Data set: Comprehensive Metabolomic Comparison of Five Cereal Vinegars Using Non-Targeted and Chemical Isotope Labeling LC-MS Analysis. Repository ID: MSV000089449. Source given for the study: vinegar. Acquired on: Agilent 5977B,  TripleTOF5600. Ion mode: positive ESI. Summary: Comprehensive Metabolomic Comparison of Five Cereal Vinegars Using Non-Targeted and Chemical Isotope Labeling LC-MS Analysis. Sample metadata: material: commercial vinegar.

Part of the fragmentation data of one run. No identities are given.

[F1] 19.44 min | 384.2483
69.0716=30
84.0432=24
86.0964=100
137.0498=14
141.0604=5
160.1322=63
168.0740=5
176.0633=16
197.1286=11
198.1281=17
248.0691=13
251.0823=19
272.0782=26
366.1559=38

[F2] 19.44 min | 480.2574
91.0554=6
110.0622=27
110.0748=7
135.1228=51
155.1141=16
159.1118=32
163.1162=24
171.0999=33
175.0816=25
195.1501=80
249.1543=45
277.2079=100
283.1006=21
321.1895=34
367.1461=24
367.1585=48
367.1801=24
480.2572=42

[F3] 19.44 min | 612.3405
70.0686=5
73.0486=6
86.0963=8
97.0362=6
181.0597=8
241.1488=73
241.1716=5
267.0050=44
268.9995=7
281.0440=8
281.0598=10
283.0638=15
355.0651=57
355.0778=11
356.0729=26
357.0776=100
401.9863=6
402.9858=18

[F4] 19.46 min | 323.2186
84.9618=4
149.9590=11
149.9700=8
178.0815=6
219.0175=13
264.1228=7
282.1331=18
323.2196=100

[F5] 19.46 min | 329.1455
67.0547=3
79.0563=11
80.9732=19
93.0732=12
98.9838=100
107.0871=17
119.0815=20
133.1055=14
136.0869=14
191.1133=17
197.0517=23
211.1190=18
232.0785=6
232.0903=19
232.1021=6
265.1893=20
275.1999=14
293.1705=21

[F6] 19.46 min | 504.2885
86.0982=47
131.0578=15
186.1480=100
188.0722=26
214.1474=65
261.1439=10
314.1909=68
357.2484=24
385.2263=50
486.1391=28
486.2635=28

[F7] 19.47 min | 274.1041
77.0405=4
81.0671=3
154.0772=4
156.0860=4
173.0545=3
201.0475=100

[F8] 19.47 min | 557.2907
295.1865=4
295.2386=9
539.2559=12
557.2986=100

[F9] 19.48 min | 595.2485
211.0399=10
211.0503=26
239.0381=47
256.0700=100
257.0604=9
266.9882=18
292.1514=14
339.1111=21
351.2011=24
357.0481=21
367.1032=83
433.1748=23
480.1778=34
595.2557=27

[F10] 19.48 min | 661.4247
263.1499=6
318.1735=100
530.3501=58
625.2386=27
643.3079=28
661.4182=84

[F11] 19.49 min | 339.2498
105.0687=6
124.0391=6
165.0880=14
180.1001=31
189.0401=19
189.0456=35
199.0794=8
208.1001=8
293.2029=42
298.1013=61
298.1241=5
303.2313=9
321.1747=15
339.2525=100

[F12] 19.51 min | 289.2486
55.0567=5
57.0733=2
81.0718=8
128.0596=10
128.8906=7
133.9898=67
159.1183=4
163.1418=12
163.1499=8
173.1359=4
179.0319=8
180.1802=43
198.1917=19
201.8950=9
204.0675=4
208.1700=55
226.1842=100
248.0404=19
271.1028=15

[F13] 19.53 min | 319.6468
91.0562=16
103.0512=15
109.9957=14
120.0800=100
121.9935=30
135.0172=24
137.0317=20
140.0399=28
142.0427=12
164.0412=30
167.0219=13
169.0681=22
188.0381=42
194.1195=14
208.0307=20
209.1232=20
232.1147=21
235.0695=88
241.1070=32
251.0980=32
264.1340=22
295.0966=17

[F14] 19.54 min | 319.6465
56.9698=13
70.0705=8
77.0391=23
84.0476=18
86.0991=9
91.0535=6
103.0519=15
120.0789=100
121.0900=11
133.9884=15
138.0255=16
140.0065=32
154.0228=29
167.0009=13
169.0667=41
172.1002=9
188.0806=9
221.0499=35
241.1268=16
257.0942=11
264.1278=30
276.1022=22

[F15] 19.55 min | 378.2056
91.0555=2
131.0786=3
167.0720=2
167.1039=3
234.0992=8
246.1037=2
261.1481=3
264.0903=7
278.0760=1
288.1685=3
288.1846=1
292.0919=37
308.1217=17
334.1766=7
362.1672=27
363.1704=8
378.2044=100

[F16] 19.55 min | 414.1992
72.0815=3
86.0945=4
195.0881=2
218.0807=12
221.1086=3
224.1102=5
293.1028=8
311.1310=4
317.1423=11
317.1598=20
414.1953=100

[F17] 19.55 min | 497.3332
70.0664=50
86.0958=11
116.0666=19
183.1499=8
229.1525=100
257.0897=19
342.2483=33

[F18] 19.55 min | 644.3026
261.0991=6
303.1167=5
322.2716=3
346.1752=7
346.1876=8
369.1772=2
374.1561=5
578.2981=6
598.2368=7
624.2960=16
644.2995=100

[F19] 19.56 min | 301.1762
55.0550=2
57.0730=42
67.0581=3
80.0557=3
81.0697=6
84.9597=3
85.0674=21
86.0980=100
93.0718=10
119.0896=7
127.0043=11
133.0988=11
170.0614=13
198.1472=95
199.0923=14

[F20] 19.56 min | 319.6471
57.0350=6
70.0661=14
91.0583=5
93.0743=23
103.0632=27
103.0675=11
120.0680=12
120.0843=41
121.0892=30
121.9979=12
142.0780=6
152.0383=27
154.0614=13
187.0890=15
225.0471=24
238.1108=100

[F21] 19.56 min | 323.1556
81.0716=5
95.0895=6
112.9947=19
156.8945=15
177.1005=24
194.0861=8
201.8867=34
222.1497=9
264.1293=58
282.1411=100

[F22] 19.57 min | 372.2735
73.0469=66
74.0466=7
74.0547=10
158.0944=8
179.9695=11
223.9344=34
248.9980=10
249.9792=16
249.9950=34
250.9603=42
251.9666=73
266.0244=30
266.9942=60
267.9929=100
268.0145=40
281.0622=7
282.0414=10
282.0591=14
290.1476=10
356.0572=8
356.0725=58
356.0957=8

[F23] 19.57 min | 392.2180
57.0705=2
70.0680=14
81.0701=5
116.0675=28
120.0785=19
122.1016=8
132.0799=46
149.0218=100
150.0259=52
150.0912=91
167.0407=11
168.0311=4
178.0872=72
191.1091=6
209.1201=22
249.1673=7
277.1531=21
309.2296=5
359.0666=5
374.1355=11
374.2598=8

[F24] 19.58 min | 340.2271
69.0728=5
70.0681=2
87.0458=3
91.0501=8
139.0521=13
184.1055=17
184.1195=11
340.2279=100

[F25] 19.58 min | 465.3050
70.0705=17
133.1004=8
135.1130=15
145.1051=24
243.2076=52
279.2187=100
279.2368=78
297.2412=69
315.2583=12
429.1291=41
447.1590=56

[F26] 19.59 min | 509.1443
343.0765=5
344.0890=16
476.0737=38
479.1054=19
509.1497=100

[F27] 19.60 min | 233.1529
67.0523=17
79.0602=28
81.0328=25
107.0846=15
130.9270=73
133.0662=8
146.0143=26
150.0788=48
162.0834=27
163.0875=9
165.1046=100
177.0930=9
203.0847=30

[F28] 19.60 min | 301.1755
57.0737=13
76.0414=4
85.0696=19
86.0985=100
91.0529=4
91.0600=20
169.0809=11
179.0771=11
198.1423=41
198.1584=9

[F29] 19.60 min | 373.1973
73.0462=33
74.0456=11
75.0434=10
132.1012=13
178.9651=14
180.9630=14
207.0365=15
209.0334=15
214.0850=15
218.8710=15
224.9339=15
250.9732=59
251.9607=43
252.9682=81
266.9975=65
268.0049=46
268.9945=100
283.0434=36
286.0110=13
355.1783=24
357.0557=70
357.0814=43

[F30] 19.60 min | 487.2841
72.0854=22
297.1873=100
441.1339=27

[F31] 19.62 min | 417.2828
69.0693=28
85.0696=31
86.1037=62
98.9790=17
181.0478=34
285.1000=85
319.2223=30
335.2277=92
399.2041=100

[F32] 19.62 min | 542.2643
86.0978=7
199.1279=43
199.1420=11
486.2116=100

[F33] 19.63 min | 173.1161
55.0308=6
55.9357=33
62.9839=13
67.0563=9
71.0603=23
72.9375=8
76.0210=27
88.0103=5
88.0202=8
90.9033=100
90.9819=9
103.0285=30
128.9496=16
131.9294=43
132.0036=3
145.0923=13

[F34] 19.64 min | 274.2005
69.0693=3
91.0558=8
129.0715=9
142.0612=2
154.0780=3
171.0372=11
173.0471=11
173.0596=3
201.0452=100
203.1400=6

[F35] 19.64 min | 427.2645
237.0874=3
261.1288=2
283.1447=4
339.1630=3
427.2680=100

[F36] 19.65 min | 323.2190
81.0726=10
111.0819=16
323.2221=100

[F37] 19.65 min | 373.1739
73.0482=31
75.0456=6
112.0403=13
144.0834=11
160.0809=6
180.1040=4
208.0942=33
209.0334=19
214.0839=13
224.9402=4
250.9750=23
251.9689=19
252.9534=7
252.9775=36
267.0039=30
268.0006=10
268.9957=100
269.0200=7
283.0265=15
283.0452=21
355.0799=6
357.0745=51

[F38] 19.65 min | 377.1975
81.0712=22
105.0665=8
121.0993=9
142.0755=39
145.1026=39
149.1346=30
181.1092=44
277.2237=27
287.0430=41
317.8407=29
359.2400=100

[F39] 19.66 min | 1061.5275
217.1332=9
271.1689=10
330.2162=25
338.1295=32
457.2006=35
485.2116=44
543.3041=13
570.2846=27
577.3273=32
577.3567=14
580.2676=9
598.2844=96
655.3041=21
712.3121=41
783.3615=82
783.3959=20
821.3900=9
821.4567=36
896.4371=70
896.4708=78
1043.5264=34
1061.5269=100

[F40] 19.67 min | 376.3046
109.0615=5
120.0788=11
160.1362=18
173.1283=6
245.1294=23
252.0796=15
277.2096=32
358.2309=100

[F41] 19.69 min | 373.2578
73.0490=42
75.0494=13
95.0508=6
149.0578=37
208.0907=15
209.0334=16
250.9592=20
250.9784=14
251.0018=10
252.9561=36
266.9995=19
267.0108=14
267.9990=26
268.9981=100
282.0533=22
283.0406=20
313.1964=15
319.2072=12
355.0707=12
356.1046=8
357.0613=32
357.0776=22

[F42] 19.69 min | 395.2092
137.0556=18
139.1111=9
333.2243=100
337.1918=43
377.2199=15

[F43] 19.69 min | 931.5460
70.0674=1
70.0751=1
199.1758=9
217.0825=5
217.1316=3
227.1649=1
332.1505=6
332.1625=4
348.1678=10
443.2025=2
461.1989=10
574.2916=2
592.2904=29
592.3116=10
669.3836=8
705.3743=22
800.4729=9
931.5444=100

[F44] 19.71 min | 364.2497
86.0991=4
148.0766=35
150.0904=23
193.0749=7
220.1372=42
265.2108=31
320.2469=26
346.2331=58
364.2495=100

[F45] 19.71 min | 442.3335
59.0517=71
72.0847=8
152.1083=34
212.1288=13
329.1497=100

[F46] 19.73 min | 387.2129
55.0564=7
87.0458=4
91.0527=4
116.9630=19
167.0683=51
247.1541=35
247.1752=63
249.0826=21
327.0930=16
349.1650=50
351.1620=12
367.1381=8
369.1717=59
369.1866=51
387.2158=100

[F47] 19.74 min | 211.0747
56.9689=10
67.9375=28
70.0670=86
77.0414=8
81.0357=100
84.9557=8
86.0958=56
91.0582=8
98.0628=55
114.0946=18
115.0576=55
123.0906=9
127.0584=29
136.9945=20
137.1126=30
138.1474=10
152.0630=74
153.0638=42
153.0764=95
165.0615=33
183.0936=46
193.0689=12

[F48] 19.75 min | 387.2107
142.9802=7
179.0543=8
180.0661=13
181.0318=8
209.0578=7
239.0705=24
241.0423=10
247.1736=12
253.0641=8
255.0649=21
329.1240=7
331.1399=10
333.1502=32
347.1401=7
349.1351=14
349.1522=17
351.1596=63
367.1523=70
369.1617=100
369.1817=44
369.2613=7
370.1608=10

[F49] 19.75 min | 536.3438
136.0784=4
147.0576=3
147.0676=14
223.0684=11
248.9902=10
265.0190=33
281.0473=100
303.2334=11
326.9578=18
326.9756=10
369.1691=2
415.0192=26
415.0543=10
449.1299=10
503.1145=29

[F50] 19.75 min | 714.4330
171.1018=100
183.1518=10
228.0464=35
282.1848=51
371.2069=59
381.2363=30
381.2526=45
450.2896=49
563.2435=73

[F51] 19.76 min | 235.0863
127.0557=2
151.0534=6
152.0547=4
152.0647=3
177.0543=4
178.0628=6
179.0666=4
180.0768=5
205.0752=83
206.0815=100
207.0898=27
235.0839=88

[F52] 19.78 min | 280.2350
57.0705=4
65.0406=7
67.0555=13
79.0559=4
81.0706=6
93.0731=4
94.0355=4
95.0922=4
107.0839=4
121.0311=8
122.0325=16
122.1054=5
128.0547=8
149.0238=94
150.0251=100
150.0476=5
160.1237=5
201.0445=5
202.0506=31
252.0985=6
262.2245=8
280.2332=16

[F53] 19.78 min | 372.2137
73.0470=25
74.0491=8
129.0507=8
168.0962=7
179.9601=4
223.9408=4
249.9858=8
250.9594=9
250.9712=4
251.9685=35
266.0203=7
267.0005=33
268.0025=62
282.0467=9
286.0025=4
336.1826=7
336.1998=22
352.1886=18
354.2047=58
356.0570=7
356.0765=20
372.2103=100

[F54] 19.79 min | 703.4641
335.1928=4
353.1989=14
371.2093=100
703.4633=38

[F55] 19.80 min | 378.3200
145.0990=6
183.0710=5
200.0744=9
255.1206=5
262.1494=20
279.2272=11
322.1990=20
324.2066=3
340.2111=100
342.2069=3
358.2218=10
360.1629=10
360.1781=10
360.2111=16

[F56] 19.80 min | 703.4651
335.1834=5
353.1961=12
371.2086=100
703.4659=29

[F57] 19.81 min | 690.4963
279.2297=13
321.1887=17
321.2140=26
322.1843=30
333.2608=18
339.1841=18
339.2087=96
339.2279=23
340.2101=100
355.2378=78
356.2503=86
357.2297=46
357.2561=20
358.2125=35
358.2293=48
358.2437=22
358.2605=15
371.2231=45
372.2087=15
628.2823=24
672.3591=35
673.3182=35

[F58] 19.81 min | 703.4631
335.1906=3
353.1989=11
371.2102=100
703.4647=40

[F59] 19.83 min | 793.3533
351.1944=6
371.2114=6
425.1180=5
443.1318=4
460.1791=7
460.1997=5
461.1045=6
461.1573=4
461.1819=5
461.2073=21
531.2000=3
599.2235=4
599.2669=6
600.2555=4
739.4089=8
747.4530=3
749.3333=5
755.3704=7
757.3824=100
775.3989=5
775.4696=3
793.3438=25

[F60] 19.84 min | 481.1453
155.1007=18
160.1220=12
181.0665=13
196.1317=26
214.1502=27
223.1437=14
278.2050=42
287.1463=24
295.2289=21
319.2231=17
353.2130=24
371.1963=24
375.2094=24
399.1342=100
399.1571=84
406.0955=13
415.1436=26
415.1710=35
435.1772=13
443.2129=13
445.2043=20
481.1474=51

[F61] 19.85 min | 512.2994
71.0907=4
86.0938=3
120.0822=10
165.0788=5
167.0848=3
185.1245=4
222.1781=8
225.1552=5
252.0864=7
280.1569=4
304.2585=3
322.2748=71
334.1783=4
340.2816=100
348.2021=8
353.1984=6
354.1379=6
394.1883=4
395.1275=4
402.1322=4
440.2142=9
468.2480=2

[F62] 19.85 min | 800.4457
70.0692=9
86.1006=6
138.0507=10
168.0622=9
217.1313=19
245.1251=6
326.2260=11
338.2098=7
349.1587=6
350.1700=100
355.2472=14
366.1384=8
423.2819=5
451.2954=17
468.1791=9
468.1918=13
468.2578=7
695.3634=6
695.4279=25
765.4091=9
782.2487=7
782.3837=9

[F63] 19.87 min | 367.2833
55.0581=5
128.0627=9
135.0081=11
153.0663=5
161.0887=5
181.0409=10
193.0074=11
195.0938=9
203.0737=6
234.1177=5
236.0853=5
250.0159=6
251.0854=5
253.0307=6
258.1523=7
279.1328=13
279.1422=9
291.1318=24
331.1424=15
349.1531=17
349.1983=100
367.2887=12
